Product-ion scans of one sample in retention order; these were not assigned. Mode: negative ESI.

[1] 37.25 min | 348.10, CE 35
206.94 100
208.01 5
278.87 8
290.80 40
304.02 97
305.09 6

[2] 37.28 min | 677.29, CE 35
520.19 20
521.23 5
585.09 12
586.16 4
599.18 12
600.25 5
617.13 93
618.12 34
627.19 17
628.20 7
643.13 54
644.09 17
645.13 100
646.10 40
659.07 46
660.06 18

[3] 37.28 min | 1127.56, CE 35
863.58 19
881.99 23
921.10 19
962.80 19
963.98 34
965.41 22
978.83 24
1000.75 17
1009.38 17
1028.85 17
1039.43 37
1051.99 25
1058.13 22
1074.69 23
1078.41 20
1079.42 28
1080.28 46
1081.16 100
1082.34 50
1083.61 56
1090.50 26
1092.04 18
1093.71 18
1097.32 20
1105.47 72
1106.53 85
1107.39 65
1108.60 57

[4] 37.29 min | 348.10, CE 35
207.04 100
208.11 5
278.93 8
290.94 42
304.01 100
304.99 6

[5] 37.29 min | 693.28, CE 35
335.11 14
355.05 8
504.20 5
523.99 6
536.07 100
537.19 19
599.37 6
600.51 4
601.17 6
631.19 7
633.14 34
634.09 10
661.09 11
675.09 16
676.07 5

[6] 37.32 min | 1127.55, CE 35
610.84 12
723.04 9
776.90 10
881.70 10
907.07 11
928.09 10
943.78 9
958.93 14
965.65 13
969.96 14
988.32 9
993.48 9
1002.66 19
1015.36 12
1034.71 17
1035.92 16
1069.16 12
1078.70 9
1079.42 39
1080.47 31
1081.33 100
1083.48 26
1084.42 15
1089.55 11
1090.41 32
1105.27 75
1106.41 42
1107.34 33

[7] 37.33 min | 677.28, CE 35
520.07 25
521.17 8
585.13 16
586.19 6
599.25 16
600.18 10
617.11 96
618.14 29
627.20 18
628.29 6
643.11 73
644.11 27
645.12 100
646.26 42
659.12 54
660.22 18

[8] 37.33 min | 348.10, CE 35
206.99 98
208.14 4
278.99 6
290.98 40
304.02 100
305.11 8

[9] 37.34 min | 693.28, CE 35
335.08 26
355.10 7
524.09 4
525.23 4
536.05 100
537.06 22
599.37 13
600.81 9
630.96 10
633.16 39
634.11 13
645.82 5
646.80 4
661.06 20
662.19 5
675.06 19
676.12 6

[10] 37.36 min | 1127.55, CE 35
741.95 16
801.39 15
866.12 8
884.24 10
904.56 11
906.85 22
914.11 8
978.20 11
989.49 15
1004.37 13
1033.61 15
1041.51 15
1048.21 9
1049.91 9
1057.62 8
1060.42 12
1065.59 10
1078.38 23
1079.42 43
1080.86 100
1081.91 17
1082.54 9
1091.59 13
1104.91 17
1105.58 43
1106.83 12
1107.62 9
1109.55 8

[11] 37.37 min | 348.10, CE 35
206.99 99
208.00 4
278.89 7
290.95 39
304.01 100
304.98 7

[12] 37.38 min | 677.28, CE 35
514.97 8
520.00 18
521.08 6
585.11 8
586.06 8
599.19 25
600.32 5
601.19 6
617.18 100
618.13 19
627.01 14
628.07 9
630.93 13
643.06 85
644.15 39
645.17 97
646.25 37
659.11 45
660.16 20

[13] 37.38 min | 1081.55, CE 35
757.33 18
758.40 5
919.33 100
920.46 40
1033.24 16
1034.27 6

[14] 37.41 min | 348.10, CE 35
206.97 100
278.81 6
290.83 43
304.03 99
305.15 5

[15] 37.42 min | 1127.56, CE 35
745.39 7
783.38 9
867.19 11
868.20 11
902.72 13
903.66 12
906.87 26
949.31 11
977.79 13
980.18 12
991.47 8
1004.47 10
1051.32 13
1057.50 17
1066.05 15
1070.78 9
1072.89 9
1079.26 39
1080.22 53
1081.16 100
1082.67 14
1084.39 8
1085.60 30
1090.22 28
1091.43 12
1105.39 29
1106.30 31
1107.23 54

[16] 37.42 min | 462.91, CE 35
218.88 6
220.33 5
394.77 8
403.94 21
404.85 100
405.87 18

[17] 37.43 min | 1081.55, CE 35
757.30 16
758.40 6
919.33 100
920.40 43
1033.37 13
1034.45 5

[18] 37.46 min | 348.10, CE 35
206.98 100
278.79 6
290.80 36
304.01 96
305.01 5

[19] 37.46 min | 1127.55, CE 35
802.91 13
841.60 13
885.60 10
904.57 18
907.12 13
920.34 11
950.79 25
970.87 16
976.47 12
1006.37 20
1019.43 11
1022.84 14
1041.54 15
1057.22 11
1067.51 11
1079.26 100
1079.95 33
1080.61 44
1081.25 89
1081.95 16
1083.34 51
1084.83 15
1090.55 34
1095.13 20
1105.33 81
1106.29 46
1107.89 11
1108.61 18

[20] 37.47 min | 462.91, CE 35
218.91 5
220.82 7
395.01 4
404.00 17
404.84 100
405.89 15

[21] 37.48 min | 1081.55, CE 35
757.34 17
758.40 5
919.33 100
920.32 40
1033.32 35
1034.34 12
1035.22 4

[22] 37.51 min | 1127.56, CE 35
801.53 19
879.20 15
902.40 12
904.00 17
905.26 27
963.51 35
964.38 58
965.17 15
969.41 26
991.46 14
1022.91 20
1033.84 16
1035.36 32
1049.32 19
1061.65 14
1062.66 16
1064.50 13
1066.27 20
1068.46 15
1079.38 90
1080.30 100
1081.05 45
1081.74 55
1083.30 28
1090.36 26
1105.66 15
1106.29 19
1107.26 25

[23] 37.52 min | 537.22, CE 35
323.05 15
375.02 5
490.83 100
491.95 9
504.10 8

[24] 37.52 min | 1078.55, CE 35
1032.26 100

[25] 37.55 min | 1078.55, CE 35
1032.25 100

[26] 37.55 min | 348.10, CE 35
207.02 94
208.05 5
278.97 7
290.96 34
304.06 100
305.12 8

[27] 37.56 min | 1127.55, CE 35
730.41 11
802.23 11
803.81 7
817.86 10
818.72 10
827.26 8
880.63 10
905.68 8
919.14 7
927.19 7
963.34 41
964.59 11
965.38 13
1035.47 16
1070.42 7
1079.25 100
1080.35 29
1081.34 67
1087.42 12
1090.36 28
1091.16 24
1091.99 13
1094.29 9
1095.88 15
1105.25 13
1106.57 15
1107.86 26
1109.27 14

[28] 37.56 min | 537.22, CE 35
322.94 16
375.16 8
490.82 100
491.84 10
504.02 7

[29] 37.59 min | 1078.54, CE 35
1032.19 100

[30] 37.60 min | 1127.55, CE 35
801.18 15
883.45 13
899.33 12
901.20 29
919.16 17
929.66 12
959.42 10
963.51 99
966.24 21
983.86 11
986.76 13
990.64 13
1007.09 12
1011.28 13
1033.62 14
1034.26 28
1035.44 79
1049.99 13
1079.38 100
1080.22 88
1081.16 71
1082.40 20
1084.76 15
1087.40 12
1090.34 63
1090.99 32
1106.84 19
1110.11 13
